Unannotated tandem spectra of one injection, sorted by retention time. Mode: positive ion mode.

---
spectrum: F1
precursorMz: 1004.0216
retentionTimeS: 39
peaks:
  943.988: 999
  945.004: 359
  247.932: 129
  622.022: 118
  167.025: 112
  705.993: 110
  848.094: 104
  608.892: 96
  947.952: 96
  268.124: 94
  526.598: 91
  617.156: 91
  639.289: 91
  945.971: 91
  178.926: 88
  648.868: 88
  630.247: 86
  415.922: 83
  290.816: 72
  308.810: 70
  867.658: 70
  276.981: 67
  385.677: 64
  767.437: 62
  742.552: 54
  702.974: 51
  921.988: 48
  384.709: 46

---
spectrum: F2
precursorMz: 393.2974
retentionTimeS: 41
peaks:
  393.303: 999
  347.184: 391
  329.180: 310
  311.169: 274
  272.930: 243
  379.822: 211
  194.991: 207
  364.397: 207
  215.789: 203
  300.847: 185
  348.917: 185
  196.138: 180
  320.915: 180
  384.191: 180
  390.671: 180
  169.066: 171
  229.078: 171
  264.927: 171
  158.958: 166
  370.206: 166
  227.061: 162
  285.953: 162
  346.938: 162
  352.417: 162
  195.022: 158
  295.919: 158
  328.189: 153
  153.935: 149

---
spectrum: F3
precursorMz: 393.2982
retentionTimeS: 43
peaks:
  393.296: 999
  329.178: 600
  347.187: 449
  325.858: 344
  348.095: 275
  350.205: 275
  314.927: 229
  365.208: 229
  366.831: 229
  163.025: 211
  281.187: 206
  328.158: 197
  261.881: 183
  277.886: 179
  366.220: 179
  370.904: 179
  243.829: 174
  316.799: 174
  263.922: 170
  366.858: 170
  373.179: 170
  111.042: 165
  196.991: 165
  220.978: 165
  242.917: 165
  347.897: 165
  244.936: 160
  315.056: 156

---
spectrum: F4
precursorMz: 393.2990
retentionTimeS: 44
peaks:
  393.294: 999
  347.190: 263
  310.133: 174
  390.904: 172
  201.967: 160
  341.830: 160
  325.165: 144
  374.172: 136
  300.067: 133
  328.849: 127
  218.922: 125
  365.188: 125
  236.834: 113
  276.843: 113
  329.179: 111
  391.230: 111
  348.181: 108
  184.994: 105
  247.091: 105
  278.146: 105
  298.067: 102
  319.055: 102
  215.897: 100
  348.892: 100
  83.023: 94
  185.877: 91
  217.949: 91
  292.873: 91

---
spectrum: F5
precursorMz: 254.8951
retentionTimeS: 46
peaks:
  136.904: 999
  164.900: 970
  254.897: 307
  221.032: 274
  120.909: 246
  149.137: 242
  138.903: 225
  97.106: 205
  177.131: 205
  253.225: 205
  240.946: 192
  195.102: 180
  172.986: 176
  192.982: 176
  188.104: 172
  215.009: 172
  253.194: 172
  139.072: 164
  150.994: 160
  184.180: 160
  107.091: 156
  163.906: 151
  229.020: 151
  163.070: 147
  218.036: 147
  228.018: 139
  163.155: 135
  165.900: 135

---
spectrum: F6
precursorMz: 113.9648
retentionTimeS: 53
peaks:
  113.964: 999
  95.972: 184
  97.973: 174
  95.041: 55

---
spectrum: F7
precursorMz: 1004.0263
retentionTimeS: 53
peaks:
  943.995: 999
  945.013: 176
  792.759: 108
  236.966: 97
  957.985: 80
  438.766: 78
  852.675: 78
  666.717: 74
  386.194: 72
  198.824: 70
  746.824: 68
  691.701: 66
  614.573: 63
  915.111: 63
  750.624: 61
  862.683: 61
  815.215: 59
  855.397: 57
  386.238: 55
  562.149: 55
  788.867: 53
  816.453: 51
  865.569: 51
  667.766: 49
  985.216: 49
  171.007: 47
  695.979: 44
  854.911: 44

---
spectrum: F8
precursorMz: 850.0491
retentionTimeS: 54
peaks:
  808.003: 999
  808.996: 232
  850.058: 181
  225.934: 87
  810.020: 86
  248.910: 80
  452.230: 76
  586.486: 70
  616.341: 69
  732.736: 66
  388.408: 62
  216.953: 59
  543.951: 59
  695.971: 57
  246.914: 53
  611.293: 52
  725.516: 52
  287.009: 50
  88.022: 49
  212.912: 49
  392.826: 49
  622.036: 49
  271.979: 47
  809.089: 47
  228.909: 46
  411.936: 46
  623.010: 46
  214.002: 44

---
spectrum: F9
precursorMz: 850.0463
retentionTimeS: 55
peaks:
  808.002: 999
  809.020: 195
  228.908: 116
  248.927: 99
  319.932: 96
  543.950: 90
  359.952: 84
  686.428: 78
  680.757: 74
  299.923: 70
  357.958: 70
  671.140: 70
  276.977: 64
  735.880: 62
  564.973: 60
  214.922: 57
  237.972: 54
  246.962: 53
  675.977: 53
  707.709: 53
  822.032: 53
  154.998: 51
  639.990: 51
  166.952: 50
  247.933: 50
  336.885: 50
  365.899: 50
  454.947: 50

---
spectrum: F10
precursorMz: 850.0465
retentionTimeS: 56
peaks:
  807.997: 999
  809.011: 176
  247.933: 107
  622.044: 81
  513.529: 78
  317.947: 76
  732.014: 73
  245.937: 72
  339.936: 69
  675.993: 69
  451.956: 67
  269.934: 64
  229.920: 61
  498.842: 61
  719.740: 61
  712.494: 60
  232.921: 55
  235.978: 55
  258.933: 55
  268.929: 54
  534.787: 54
  710.236: 54
  672.536: 52
  529.370: 51
  808.291: 51
  219.968: 49
  222.943: 49
  257.972: 49

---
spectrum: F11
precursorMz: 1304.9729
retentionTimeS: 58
peaks:
  701.960: 999
  1304.966: 699
  703.947: 223
  702.949: 145
  711.960: 140
  713.952: 140
  681.962: 138
  683.953: 123
  934.696: 119
  626.960: 115
  685.953: 108
  602.022: 102
  619.943: 99
  887.968: 95
  320.878: 93
  663.956: 87
  622.046: 80
  1035.786: 80
  538.897: 74
  582.016: 74
  370.861: 73
  82.031: 71
  150.932: 71
  804.683: 71
  228.836: 69
  850.953: 69
  644.030: 67
  691.875: 67

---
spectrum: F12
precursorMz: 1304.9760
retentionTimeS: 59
peaks:
  701.961: 999
  1304.973: 587
  703.974: 369
  683.967: 181
  685.969: 165
  681.956: 163
  582.015: 128
  540.997: 122
  602.022: 117
  637.939: 117
  637.975: 107
  495.886: 105
  622.026: 103
  396.977: 101
  704.964: 99
  125.991: 91
  663.944: 78
  599.945: 76
  1000.669: 74
  724.975: 72
  266.896: 70
  182.997: 68
  328.915: 66
  641.921: 66
  718.971: 66
  563.082: 64
  642.933: 64
  336.859: 62

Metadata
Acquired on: maXis 4G
Sample: run type: blank
Project: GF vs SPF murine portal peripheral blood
